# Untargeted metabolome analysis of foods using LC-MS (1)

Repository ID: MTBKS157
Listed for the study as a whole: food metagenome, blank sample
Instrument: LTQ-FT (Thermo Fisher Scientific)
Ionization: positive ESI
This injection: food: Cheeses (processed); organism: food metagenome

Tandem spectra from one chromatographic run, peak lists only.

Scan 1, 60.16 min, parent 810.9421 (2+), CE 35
# M/Z,rel. int.
1408.7738,15.1
1213.7760,10.8
1183.6968,26.5
1165.6516,12.6
1155.5972,6.6
1130.6309,11.3
1016.9977,17.8
1002.6397,14.3
962.4251,7.0
849.5144,60.9
797.0167,8.9
793.6451,15.6
787.8851,12.0
772.3466,65.4
762.1387,22.2
761.4520,100.0
732.2537,5.7
729.2250,11.7
708.5686,7.8
706.6368,5.1
705.0425,13.6
680.6055,6.6
667.2724,7.0
624.7424,23.3
601.4056,7.8
548.3885,8.0
491.4200,8.0
438.3579,9.5

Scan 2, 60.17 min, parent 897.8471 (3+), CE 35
# M/Z,rel. int.
1997.8458,22.0
1996.7601,100.0
1995.4012,58.8
1991.7643,42.1
1989.3265,36.4
1976.0043,30.4
1974.1764,15.2
1972.5255,39.3
1970.4352,28.9
1953.0114,36.1
1949.8893,12.3
1936.8461,13.5
1917.5441,19.4
1806.8024,14.7
1540.4950,14.1
1231.9688,10.5
1231.3381,31.9
1126.0013,9.0
974.3457,12.8
965.9454,13.9
941.1899,11.1
882.8232,11.0
874.2759,11.4
859.9396,8.1
859.0621,73.5
811.3316,11.0
795.4464,7.5
731.1430,8.9

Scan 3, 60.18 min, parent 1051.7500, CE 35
# M/Z,rel. int.
1043.1450,42.3
1035.8875,82.1
1035.1490,66.5
1034.3105,100.0
1033.7097,31.3
1020.7456,41.6
1008.5708,25.9
993.5264,20.4
969.5757,29.9
934.7769,8.7
929.3198,69.8
905.7433,13.6
900.1603,12.8
887.8085,42.3
886.7338,42.3
831.1174,25.2
816.7521,14.2
730.8298,19.7
577.7874,25.9
563.4841,8.0
337.8038,11.2
327.2448,10.5

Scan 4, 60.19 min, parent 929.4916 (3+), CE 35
# M/Z,rel. int.
1999.6135,3.8
1995.0403,5.9
1993.4349,2.1
1989.1581,19.5
1979.7677,100.0
1966.4763,6.5
1961.0062,2.7
1953.2600,2.3
1938.1853,6.3
1934.7411,2.3
1930.3268,4.1
1893.0043,2.9
1888.7581,2.1
1886.9133,12.0
1062.8237,2.3
1026.4507,5.1
991.0025,8.4
877.8724,2.0
874.5371,4.2
735.4716,2.2

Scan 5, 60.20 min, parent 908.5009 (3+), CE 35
# M/Z,rel. int.
1999.2079,100.0
1992.8226,51.0
1985.5609,19.5
1984.1580,40.2
1975.4255,13.6
1962.5837,72.7
1950.0784,25.1
1921.7216,10.2
1903.7073,12.8
1900.3068,14.2
1894.9324,24.6
1890.4309,11.2
1886.9269,10.5
1863.0487,11.5
1820.3552,9.5
1244.6458,9.6
1136.2323,13.2
1127.2141,21.6
1095.8772,10.5
1032.6528,16.3
1031.5734,10.8
991.7027,12.0
983.9108,12.8
846.6224,21.4
839.2125,12.3
836.4011,20.0
738.2683,25.2
583.6574,16.0

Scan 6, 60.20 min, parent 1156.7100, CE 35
# M/Z,rel. int.
1134.7357,44.5
1078.6351,100.0
1070.5632,81.3
1060.0121,76.1
1057.4432,60.0
1024.3872,10.3
1013.0513,73.0
1007.2483,43.6
1004.2278,28.3
954.4601,41.6
945.3135,18.7
765.9678,47.7
682.6709,96.2
654.4674,20.0
603.3269,9.3
563.4174,62.8
554.8237,8.6
552.1541,17.8
475.0213,17.5

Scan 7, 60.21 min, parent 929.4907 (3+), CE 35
# M/Z,rel. int.
1999.7454,35.6
1995.7579,42.2
1994.8767,52.0
1981.1273,22.8
1966.8334,28.9
1965.4386,20.0
1952.6613,30.5
1931.4366,75.8
1930.2932,18.6
1913.8514,43.5
1899.3842,26.3
1844.8878,78.8
1818.9757,14.3
1311.1359,13.2
1261.5680,15.2
1148.5717,18.9
1026.5894,100.0
991.5311,51.6
990.8960,95.2
971.1476,11.3
941.4525,28.0
874.5927,83.4
806.4884,30.9
794.6780,23.6
740.3839,12.9
736.5985,10.5
735.3253,25.4
641.2737,12.0

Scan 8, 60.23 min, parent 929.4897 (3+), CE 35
# M/Z,rel. int.
1990.6942,100.0
1986.0436,17.7
1980.9728,50.0
1968.5306,8.7
1960.4851,44.5
1951.9192,12.6
1947.0433,14.9
1928.4222,19.3
1921.6449,12.5
1894.5197,67.3
1889.2479,54.8
1311.9139,8.8
1311.0096,21.6
1262.0375,6.7
1149.0571,10.9
1148.3668,10.9
1026.7559,62.3
991.6824,43.3
990.9299,74.9
941.3885,11.0
905.5356,10.2
874.5684,52.9
868.2045,24.9
806.3290,24.0
794.4576,10.2
740.3506,11.2
735.3790,19.7
542.3055,7.2

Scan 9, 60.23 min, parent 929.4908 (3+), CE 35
# M/Z,rel. int.
1998.5554,3.6
1995.7366,89.8
1981.1622,3.1
1979.2225,100.0
1967.1550,3.5
1964.9393,14.2
1961.1713,2.9
1959.5793,16.4
1956.6471,4.9
1952.3016,9.0
1932.3630,6.5
1900.3788,7.9
1882.8094,3.9
1854.2433,3.2
1836.5935,5.2
1832.5302,9.2
1800.9987,5.5
1757.7767,16.6
1311.1201,5.1
1148.5203,3.9
1026.5093,16.7
990.9954,15.2
941.3702,2.8
874.5499,13.9
806.5391,6.5
794.4745,8.1
735.3365,2.9
641.5627,2.8

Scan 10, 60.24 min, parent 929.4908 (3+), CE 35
# M/Z,rel. int.
1996.7917,22.7
1989.8615,6.5
1988.6913,68.0
1980.2391,50.8
1979.2629,99.4
1975.4598,20.3
1974.6857,9.3
1973.6121,8.9
1972.8639,27.5
1971.5040,6.6
1970.8450,82.3
1969.8627,6.5
1968.6454,25.6
1949.4396,100.0
1948.0555,27.3
1945.9083,26.4
1928.3138,36.1
1918.8729,6.9
1910.0458,7.3
1899.0593,18.9
1157.3672,6.0
1118.6581,6.2
1037.7966,7.0
1026.5997,7.3
996.8320,7.7
905.5682,6.1
826.6296,6.7
742.3924,6.2

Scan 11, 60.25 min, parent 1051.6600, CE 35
# M/Z,rel. int.
1039.8595,39.1
1037.4243,16.8
1036.0370,100.0
1033.8228,4.4
1029.3281,33.9
1024.4962,93.7
992.5039,12.6
968.5338,22.8
925.6908,10.8
863.0848,30.8
847.2531,13.9
773.5312,9.1
735.5270,32.2
653.5278,3.9
647.1521,6.5
471.1424,7.8
424.1943,7.4

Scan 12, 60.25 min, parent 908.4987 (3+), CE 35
# M/Z,rel. int.
1996.1583,7.0
1995.3417,33.9
1992.8214,13.5
1990.0189,62.2
1986.1210,20.0
1981.0372,6.7
1976.2372,15.8
1975.1833,4.4
1970.7111,5.4
1969.3815,4.1
1968.7675,23.2
1958.1368,57.2
1951.4778,4.9
1947.1437,6.0
1945.5905,4.0
1935.8353,15.2
1933.6595,8.2
1918.1261,8.5
1913.3209,9.4
1911.1346,51.9
1909.5004,42.0
1906.6746,12.2
1898.0682,100.0
1879.9269,3.6
936.2898,6.5
928.6921,3.8
890.2026,5.2
846.7095,6.0

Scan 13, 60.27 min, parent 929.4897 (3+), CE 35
# M/Z,rel. int.
1998.2892,52.1
1988.4254,14.0
1986.2408,21.8
1982.5833,100.0
1981.3694,9.3
1978.7721,27.6
1977.2845,20.1
1974.6771,30.0
1966.4343,9.5
1959.2963,6.6
1956.7367,20.9
1952.5559,16.7
1949.2916,8.4
1944.9584,15.1
1941.9299,75.8
1940.6605,80.2
1939.8138,14.0
1929.6073,11.8
1922.0094,10.7
1902.2029,9.9
1891.6448,13.2
1837.4641,10.0
1026.4441,22.1
991.0240,40.7
941.5505,12.4
905.3687,8.3
874.4359,22.9
806.4726,13.0

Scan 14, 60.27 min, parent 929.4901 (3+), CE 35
# M/Z,rel. int.
1998.6244,36.3
1994.7703,16.0
1989.5353,20.4
1984.0341,29.8
1982.0885,11.7
1980.0819,56.1
1975.5110,12.5
1970.2506,9.6
1967.9354,46.7
1963.1324,20.9
1957.6967,15.5
1950.9899,23.1
1931.7306,34.1
1927.7635,25.9
1923.7815,15.8
1920.5305,10.3
1885.0651,100.0
1883.2313,38.5
1882.2587,16.5
1832.8766,30.3
1311.7943,10.4
1026.9954,8.3
1026.3939,47.3
991.2263,92.2
941.6800,9.6
874.5983,39.4
806.2913,11.2
735.4532,20.7

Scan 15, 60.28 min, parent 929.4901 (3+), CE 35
# M/Z,rel. int.
1997.5216,42.7
1994.2877,3.7
1990.4410,3.4
1979.0374,7.1
1976.8546,16.7
1976.0785,4.5
1968.7484,12.6
1951.5043,50.3
1941.0846,100.0
1906.4866,4.9
1889.8513,2.8
1755.2610,3.1
1076.2382,2.3
1026.4822,5.7

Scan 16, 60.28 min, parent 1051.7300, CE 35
# M/Z,rel. int.
1033.4600,48.3
986.3223,22.3
965.0374,82.1
903.7025,100.0
885.4833,10.3
875.0819,11.1
809.8193,18.7
776.9929,47.3
742.2420,24.9
731.1855,68.3
722.3952,43.3
678.9572,11.9
628.4829,28.8
418.0276,26.6

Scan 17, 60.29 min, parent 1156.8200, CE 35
# M/Z,rel. int.
1138.6501,39.3
1134.3879,6.8
1133.0911,99.3
1042.6184,100.0
1007.6481,34.0
1001.8972,15.5
821.0001,63.9
811.4546,22.5
801.5044,16.8
745.4353,10.6
715.6533,10.6
682.5450,19.6
370.2913,10.6

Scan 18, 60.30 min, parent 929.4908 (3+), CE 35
# M/Z,rel. int.
1997.6906,11.3
1996.8375,4.3
1994.9911,6.2
1988.9714,11.5
1985.7452,31.3
1976.0725,10.0
1972.5096,8.8
1967.8632,8.5
1958.6610,5.7
1956.0316,9.2
1953.2665,59.4
1948.4415,100.0
1945.9891,93.4
1938.9484,4.8
1928.6359,8.0
1927.2858,23.1
1922.5458,6.4
1909.8510,5.7
1905.3217,10.7
1867.6116,5.9
1848.8391,12.6
1827.6017,16.5
1822.9178,7.1
1755.2833,5.9
1134.2188,4.5
1071.5746,7.4
896.8940,4.9
879.5070,4.2

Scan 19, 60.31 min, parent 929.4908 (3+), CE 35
# M/Z,rel. int.
1994.9734,20.9
1992.3118,6.2
1987.9554,6.3
1985.6726,10.4
1982.1115,6.0
1981.2582,45.0
1975.9769,7.1
1965.7455,14.2
1952.2343,49.9
1950.3855,8.9
1939.6174,7.6
1915.0833,100.0
1894.8966,44.5
1889.7084,18.2
1783.4915,6.0
1311.6055,9.0
1149.0602,8.9
1026.9347,90.1
991.4366,78.1
941.5930,17.0
905.5800,7.4
874.8686,48.5
868.0395,6.0
806.4088,13.7
736.2897,7.0
735.4256,12.3
641.3561,9.1
570.2744,6.4

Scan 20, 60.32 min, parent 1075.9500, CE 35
# M/Z,rel. int.
1066.7137,25.1
1058.5085,26.8
1057.4923,62.6
1052.5916,66.0
1032.6349,28.8
959.3605,30.7
929.6244,25.2
928.6450,45.4
927.5144,25.2
905.4252,100.0
901.4659,54.1
886.6094,29.2
830.0487,80.5
812.7288,22.2
811.4561,65.6
793.6074,19.6
788.8942,23.1
783.5535,52.7
758.4456,69.5
710.6437,27.5
692.9352,24.6
682.4629,35.2
673.7343,33.2
653.1001,42.6
628.0167,74.9
540.0546,26.7
443.4396,30.7
383.1182,37.0

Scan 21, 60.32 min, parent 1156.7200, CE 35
# M/Z,rel. int.
1137.3462,100.0
1127.7383,59.4
1120.0541,61.6
1073.4229,44.5
1007.5731,55.7
984.4680,78.5
946.6442,8.0
929.5446,3.5
912.1582,11.6
880.9651,12.0
857.6599,6.7
799.0301,15.9
784.4948,35.3
714.1454,8.3
682.6816,73.0
654.7952,13.4
603.1356,9.5
585.5044,8.1
583.3761,22.3
472.3324,15.1
455.3256,11.0

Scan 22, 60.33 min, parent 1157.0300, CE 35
# M/Z,rel. int.
1138.5562,23.0
1135.8899,19.4
1134.6820,14.9
1133.2588,97.9
1120.2943,15.6
1118.7874,62.7
1091.5989,48.0
1083.6387,15.6
1071.2761,13.8
1057.9297,100.0
1027.4829,13.9
1007.4689,8.7
938.9840,16.8
908.2931,21.5
904.8492,9.0
901.5872,18.2
898.7006,24.5
837.9108,34.4
821.1115,11.4
788.6938,9.3
688.6232,9.0
682.5451,20.5
585.7123,8.4
583.4199,35.2
518.2867,13.3
487.0211,18.9
427.3776,14.7
342.1776,11.2

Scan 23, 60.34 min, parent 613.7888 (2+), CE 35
# M/Z,rel. int.
1061.2502,86.3
963.4382,6.4
914.4756,13.1
913.6298,4.0
905.5212,22.1
882.4998,4.6
806.5129,100.0
796.1091,5.9
736.4432,7.9
735.4402,83.4
734.0301,5.9
599.4119,4.6
595.2071,5.1
570.3467,9.5
565.5168,8.0
534.5594,4.2
531.2034,8.2
527.3420,5.9
517.4336,5.4
516.5244,7.9
496.5539,4.0
492.1262,58.9
491.3959,12.3
474.1699,9.7
421.1486,39.3
392.7970,4.1
321.9866,14.7
274.1273,3.8

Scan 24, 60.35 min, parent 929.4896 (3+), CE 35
# M/Z,rel. int.
1997.5242,26.1
1990.2765,12.8
1985.7445,58.6
1981.4296,81.1
1974.7366,36.4
1967.1033,10.8
1965.5040,41.7
1950.0164,22.3
1938.8289,33.5
1932.9851,14.8
1927.6986,10.0
1922.4974,26.7
1911.7311,9.2
1902.0715,12.9
1755.2732,9.9
1311.3591,13.3
1148.8464,14.8
1027.6543,14.4
1026.7566,64.6
992.2302,25.3
991.3623,84.8
941.9815,10.9
874.9066,100.0
807.4392,16.7
806.3589,21.6
794.7224,13.3
785.8967,10.5
735.4586,30.1

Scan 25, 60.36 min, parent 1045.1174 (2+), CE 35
# M/Z,rel. int.
1995.9054,37.0
1988.1300,37.2
1969.7035,100.0
1963.1637,36.6
1930.0472,26.8
1899.3470,25.0
1894.3292,49.1
1868.5763,52.6
1843.0208,87.0
1069.4546,27.0
1031.3130,65.3
1021.7426,23.7
1020.7200,26.1
995.9542,40.1
989.2488,50.4
988.5466,61.4
981.4036,26.2
980.5540,33.4
963.5773,26.3
954.9972,22.9
918.3694,24.2
899.6807,40.6
898.0405,24.4
834.9572,31.8
834.0454,26.1
778.6373,37.6
777.6160,28.7
719.3835,26.7

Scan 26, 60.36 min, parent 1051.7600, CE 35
# M/Z,rel. int.
1038.6646,38.6
1034.7856,6.8
1031.1759,45.4
947.4048,13.1
937.3461,23.3
902.2604,31.5
854.7548,100.0
757.8812,15.1
723.3009,6.8
642.2964,18.7
371.0755,18.7
338.3439,12.2
326.0160,11.4

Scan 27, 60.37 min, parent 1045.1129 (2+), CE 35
# M/Z,rel. int.
1976.8141,49.6
1972.4949,13.6
1954.7633,15.0
1926.3688,18.9
1924.4581,67.4
1266.5146,19.7
1031.8447,21.4
1023.9364,13.6
1023.1870,26.3
1021.8494,17.1
996.1295,13.8
989.1656,100.0
981.8260,30.2
980.7344,19.1
964.2007,27.9
947.8630,20.6
940.5848,16.1
938.9261,15.3
917.1620,20.6
909.6321,14.1
899.3961,30.2
891.1063,19.2
883.1083,27.0
844.3381,20.2
843.5844,23.5
835.3610,36.1
834.5709,27.4
777.9957,28.0

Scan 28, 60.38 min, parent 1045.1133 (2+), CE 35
# M/Z,rel. int.
1986.8837,32.3
1984.2625,50.2
1962.4354,28.4
1910.2449,39.1
1230.7676,24.4
1139.8364,25.4
1034.8225,24.2
1031.0922,56.1
1022.7993,23.6
1020.6619,42.7
995.7380,55.3
989.1416,100.0
988.4368,32.5
981.7516,46.9
980.7361,61.4
963.6490,35.2
947.8230,25.9
947.0088,32.9
916.8544,44.8
899.8044,32.5
898.6483,38.1
897.4795,23.2
890.5786,29.0
835.0453,27.8
834.1613,35.5
778.4542,30.2
777.5298,33.0
721.9357,23.1

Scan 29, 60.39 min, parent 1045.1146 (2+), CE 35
# M/Z,rel. int.
1997.2400,100.0
1986.5802,19.0
1974.4022,15.4
1969.1384,22.8
1960.7499,18.2
1940.1979,7.1
1925.5509,8.9
1912.2474,65.5
1908.7966,12.7
1555.8962,8.2
1442.5598,9.7
1168.4277,8.3
1069.8035,7.2
1031.1880,10.7
1022.5842,6.4
988.5863,35.9
980.8354,19.7
972.4703,6.7
963.6925,8.3
947.0458,11.9
916.5437,9.0
899.7415,8.2
890.5435,10.8
834.9254,11.0
777.4370,7.7
727.9869,6.3
719.4860,10.7
680.5468,8.0

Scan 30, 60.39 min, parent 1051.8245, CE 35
# M/Z,rel. int.
1035.0245,44.8
1034.0685,63.7
1033.0719,50.1
1029.8086,11.3
1028.8419,70.0
1028.1632,100.0
1023.2102,16.5
1019.0044,6.6
1006.3708,25.5
997.7261,66.6
996.9866,20.1
991.2880,51.1
963.9286,29.7
938.7480,10.3
936.4435,41.3
879.4957,60.0
877.3319,10.6
875.6525,70.3
853.7948,5.6
848.4714,13.8
835.1951,8.3
715.1754,10.2
625.5911,34.8
622.3455,20.3
562.3307,22.9
550.4543,40.1

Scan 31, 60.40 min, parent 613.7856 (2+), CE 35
# M/Z,rel. int.
1061.3706,96.4
1043.4551,3.4
962.2328,3.2
905.6050,11.7
807.0317,3.4
806.4283,100.0
758.7137,4.1
740.3854,4.6
736.2285,8.9
735.4344,92.2
641.3455,11.4
595.2227,4.9
591.4920,6.5
590.4347,4.7
577.8611,2.8
570.4150,19.0
564.6041,3.1
555.6376,3.4
542.4046,3.4
531.1132,15.2
492.2706,64.6
491.5500,18.9
482.4473,3.9
421.1481,59.7
403.0649,3.2
392.8984,3.9
322.1213,12.6
294.1140,3.1

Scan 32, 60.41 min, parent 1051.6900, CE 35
# M/Z,rel. int.
1034.1084,19.2
1033.2354,9.1
1024.2827,17.1
1007.8901,12.5
1002.1133,41.0
978.8945,57.1
965.2289,69.4
938.7123,14.2
928.4799,15.4
905.5253,37.4
888.7606,47.4
875.8879,17.1
855.7422,80.7
779.6318,23.1
767.9918,22.2
749.3059,44.9
519.0969,100.0

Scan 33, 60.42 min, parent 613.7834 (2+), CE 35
# M/Z,rel. int.
1061.3379,100.0
1042.8779,2.4
962.2017,10.3
914.2595,3.6
905.5629,7.6
882.2341,2.4
806.5078,92.8
795.6788,2.8
788.6341,4.0
736.1786,8.0
735.3216,69.7
641.4927,7.5
604.4066,2.1
570.2753,7.6
564.8528,2.7
539.7868,2.7
532.3664,4.7
531.3570,8.4
492.2438,51.9
491.5832,9.5
481.5542,2.3
442.6661,2.3
421.0887,51.3
393.2123,2.4
357.1223,2.4
321.9788,8.6
294.1678,5.1

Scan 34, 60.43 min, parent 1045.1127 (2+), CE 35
# M/Z,rel. int.
1989.9528,12.3
1981.4200,22.5
1975.0129,100.0
1955.7693,23.0
1954.7253,29.4
1942.9645,11.5
1922.9747,82.2
1554.1215,12.3
1031.2852,43.7
1022.8923,16.5
1020.7395,22.8
995.9033,24.0
988.8098,68.3
980.9448,28.8
963.6277,13.8
954.8397,14.3
947.4110,27.4
938.9827,12.5
924.3479,11.2
899.7197,22.4
890.7794,12.6
883.6528,11.1
843.3186,11.4
835.2585,23.6
834.2075,37.0
778.8185,18.4
778.1833,12.3
777.2944,17.7

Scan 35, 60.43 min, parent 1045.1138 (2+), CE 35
# M/Z,rel. int.
1995.1342,44.4
1991.3082,47.5
1986.9589,7.9
1984.5447,38.1
1977.2776,18.3
1972.3806,29.6
1969.7516,84.3
1968.7689,9.7
1962.7659,9.4
1957.4708,56.0
1930.2838,7.3
1920.1219,84.3
1905.0492,7.5
1897.4128,100.0
1872.2894,9.2
1442.9590,6.5
1343.7355,8.7
1230.9348,6.9
1099.5903,13.3
1030.9890,16.5
1023.3228,7.6
988.5708,34.1
980.7047,33.3
966.2847,7.0
882.4852,8.9
835.0531,12.2
777.4800,7.6
719.5922,7.1

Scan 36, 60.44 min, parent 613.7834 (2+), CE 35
# M/Z,rel. int.
1062.3662,20.4
1061.2859,95.2
962.2288,8.8
905.5463,13.4
807.5891,19.5
806.4544,100.0
788.3250,4.9
740.6047,3.1
736.3983,16.2
735.3921,74.0
717.5229,2.2
655.1315,3.1
641.3914,12.3
570.3198,11.3
531.2462,21.5
493.1539,4.8
492.0690,74.7
474.5735,2.1
422.1230,6.9
421.0677,58.8
403.1477,3.2
392.9197,3.0
321.9015,14.6
294.0833,4.1

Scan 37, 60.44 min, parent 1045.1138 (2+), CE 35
# M/Z,rel. int.
1995.3151,66.9
1993.6622,100.0
1992.4977,16.6
1991.6560,25.7
1988.1171,55.0
1984.9011,87.7
1974.2745,59.0
1954.1575,35.0
1945.1857,25.9
1943.8684,43.3
1938.5487,31.9
1934.4076,23.5
1923.0228,16.7
1911.2323,63.1
1897.1454,72.0
1840.3160,21.1
1230.7715,17.8
1032.1860,16.6
1031.5225,31.4
989.7898,16.5
989.1173,57.5
964.7346,22.8
891.0220,49.1
883.0646,31.6
834.9497,41.6
834.2437,17.9
779.1940,20.2
777.7462,29.2

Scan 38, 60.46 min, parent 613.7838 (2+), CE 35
# M/Z,rel. int.
1062.4086,15.3
1061.3193,82.5
1060.6982,5.4
1043.3772,3.2
962.1625,8.5
905.5361,17.6
832.9935,2.2
807.4482,19.1
806.4770,100.0
788.5444,5.8
740.3557,2.3
736.4067,14.5
735.4506,61.9
641.4201,7.6
570.4322,5.5
542.3624,2.2
532.0583,3.8
531.2481,17.0
526.8713,2.5
493.2710,2.1
492.1904,49.6
491.5223,17.7
422.1603,3.5
421.0867,59.3
392.7488,3.8
322.0449,15.0

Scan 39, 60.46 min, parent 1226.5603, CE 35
# M/Z,rel. int.
1208.9041,10.9
1199.8892,56.1
1198.5698,29.6
1164.2048,32.1
1159.9695,27.4
1098.6084,26.4
1097.3761,21.7
1080.7816,100.0
1061.2297,9.1
1052.5428,45.7
1032.8657,6.8
992.3141,51.1
912.8616,18.3
884.0956,83.8
842.3572,14.1
835.5805,10.9
728.8160,38.8
722.4915,9.5
697.5912,14.1
552.5677,8.4
527.2635,11.5
359.0262,17.6

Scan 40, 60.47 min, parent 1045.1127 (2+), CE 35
# M/Z,rel. int.
1999.7770,3.3
1998.1100,4.5
1994.5334,100.0
1986.6278,2.8
1969.3802,15.2
1966.0355,3.1
1930.7928,23.0
1878.8586,8.4
1878.0382,23.9
1832.5472,4.5
1636.0103,3.6
1442.8092,3.8
1343.7657,4.4
1230.8962,2.8
1133.7668,3.3
1034.7134,3.3
1031.0463,3.1
1022.5831,4.1
1020.8345,5.7
995.5916,7.2
988.5560,12.7
981.0570,5.8
974.3115,4.5
954.9343,2.7
932.1018,3.3
890.5211,7.0
842.7439,3.5
778.5483,5.8

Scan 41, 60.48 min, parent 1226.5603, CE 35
# M/Z,rel. int.
1218.9669,72.9
1214.6519,67.3
1208.2944,46.9
1153.6798,30.9
1112.0538,43.5
1079.4196,44.6
1061.2100,92.1
1052.7356,55.3
1035.6545,22.9
1004.9509,11.0
978.6360,35.0
887.5464,45.7
806.1758,100.0
796.2214,16.3
742.4891,38.3
735.3858,98.5
558.7363,36.3
546.5201,41.9
491.4030,94.8
455.3694,9.7

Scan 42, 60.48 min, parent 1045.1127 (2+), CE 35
# M/Z,rel. int.
1998.2972,16.5
1993.9666,13.7
1984.1926,96.3
1981.5990,100.0
1980.1461,85.1
1972.8502,20.8
1968.7145,27.3
1960.0026,15.4
1946.1588,23.3
1938.8429,14.1
1928.2919,15.7
1825.5159,20.5
1795.1957,17.3
1371.3740,20.8
1231.9817,18.5
1031.8660,24.5
1022.9480,38.3
1021.6447,17.7
1020.6919,19.0
989.0828,65.0
981.2144,39.4
947.4309,25.7
932.6184,13.5
917.1860,13.9
891.2129,25.4
883.1165,13.4
835.5604,16.7
834.4839,17.1

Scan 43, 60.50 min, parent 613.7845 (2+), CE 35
# M/Z,rel. int.
1062.3524,24.3
1061.2939,96.5
1043.4578,3.0
963.3488,3.4
962.1956,7.7
906.3862,3.3
905.2911,3.3
807.4675,21.1
806.4208,100.0
788.3350,6.0
736.3731,14.9
735.3702,71.0
717.5638,4.2
641.3900,9.8
570.3418,8.6
531.3281,25.7
493.1915,6.0
492.0522,67.2
453.5427,2.8
422.0615,6.2
421.0409,58.3
392.6435,2.1
322.9966,2.5
322.0023,13.1
294.0912,3.8

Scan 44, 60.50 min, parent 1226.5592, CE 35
# M/Z,rel. int.
1209.0073,9.0
1198.6223,9.5
1180.0662,24.2
1179.4119,33.6
1171.8678,14.5
1165.6184,5.2
1154.7604,11.0
1080.7349,7.5
1052.9008,100.0
1033.7756,28.9
1020.7743,16.0
952.9552,7.5
740.3483,13.3
687.3022,4.0
640.7693,4.0
546.2987,4.0
529.6996,12.1
525.4227,9.9
503.9162,12.6
492.0530,6.7

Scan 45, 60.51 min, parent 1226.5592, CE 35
# M/Z,rel. int.
1208.9539,91.3
1183.6306,15.4
1182.7485,6.8
1181.3898,12.6
1179.1238,32.4
1169.5305,18.0
1141.4659,37.4
1110.9414,18.5
1068.9197,18.7
1061.7092,16.8
1061.0759,36.4
1053.5189,40.5
1052.6594,100.0
1006.2219,36.3
989.4490,44.9
962.3738,10.2
936.7386,7.4
885.3767,7.9
806.4822,70.3
735.5438,53.7
731.7479,39.7
702.3818,26.9
698.4428,20.3
641.3260,20.2
635.5470,21.3
614.7330,24.5
570.4061,12.6
491.2867,13.6

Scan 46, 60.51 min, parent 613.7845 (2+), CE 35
# M/Z,rel. int.
1063.2472,4.4
1062.2661,51.1
1061.2725,60.1
963.1777,2.2
962.2581,4.1
906.4880,3.6
905.5215,5.5
808.2775,3.1
807.4726,31.9
806.4177,100.0
737.4893,2.0
736.4041,25.4
735.4174,55.9
641.4018,10.1
588.7977,2.1
571.3270,3.0
570.3139,6.4
531.4786,25.0
493.2393,14.4
492.1740,54.0
491.5170,9.4
471.2070,2.6
422.1642,12.5
421.0760,63.1
392.9239,4.0
322.0051,11.4
293.9271,3.7
265.3152,2.1

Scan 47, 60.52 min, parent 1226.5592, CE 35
# M/Z,rel. int.
1213.5504,60.4
1210.7139,18.0
1199.1001,27.2
1197.3701,14.1
1193.1892,61.7
1175.1177,61.6
1141.4188,10.2
1111.0442,16.2
1057.7527,55.0
1054.7717,42.1
1053.6549,38.7
1035.5013,49.0
963.1656,24.4
949.5471,9.1
915.3362,11.2
844.8768,30.9
811.4825,11.1
807.7155,49.6
788.2666,100.0
783.6977,17.2
735.2502,56.7
570.5865,13.3
491.5372,6.2
472.5787,60.4

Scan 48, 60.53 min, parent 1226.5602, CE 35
# M/Z,rel. int.
1214.5963,5.5
1208.1587,19.7
1199.9714,92.4
1198.2924,6.3
1190.0249,6.9
1187.6210,25.9
1186.6267,100.0
1180.5103,17.0
1168.9404,14.0
1143.8081,5.0
1099.7780,25.2
1061.6327,4.7
1052.8726,49.5
1033.3339,27.0
1026.8936,9.0
1023.6494,12.3
963.7035,24.5
941.1296,6.3
900.5621,8.5
823.8514,11.2
809.5901,9.4
777.5308,12.2
723.3240,5.0
645.4201,13.5
612.5829,13.0
555.9695,6.4

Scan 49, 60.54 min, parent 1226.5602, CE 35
# M/Z,rel. int.
1211.5343,70.6
1208.5936,10.6
1200.6548,10.2
1169.5784,47.6
1152.7378,9.3
1151.8857,13.7
1134.5671,6.5
1074.1885,7.0
1061.2018,100.0
1033.7278,11.7
981.9594,11.3
965.9852,5.2
962.3984,33.0
961.7411,9.1
806.4207,66.5
739.9919,7.2
736.1682,22.9
735.3698,81.1
678.6356,4.8
624.5173,11.7
589.3521,7.4
570.6467,16.5
570.0215,5.8
505.2024,4.4
492.2142,9.6
491.3010,18.3
471.7307,4.8
471.0288,7.6

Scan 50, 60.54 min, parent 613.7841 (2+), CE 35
# M/Z,rel. int.
1062.3975,27.3
1061.3199,85.6
962.1407,7.0
905.4766,6.5
807.5618,22.0
806.4538,100.0
788.4410,3.3
740.4371,2.1
736.4055,17.9
735.4246,57.9
717.4000,3.7
641.3591,9.5
570.3333,7.1
531.3596,22.6
493.2197,9.3
492.0594,67.4
422.1603,5.3
421.1168,62.0
392.9333,4.0
321.9977,13.9
294.0929,3.3

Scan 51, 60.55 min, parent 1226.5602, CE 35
# M/Z,rel. int.
1202.8345,100.0
1099.5073,14.1
1096.4863,15.5
1044.1122,72.6
1033.3037,55.8
930.1461,72.9
896.4960,9.2
815.2658,9.2
632.2277,13.4
382.8408,20.9
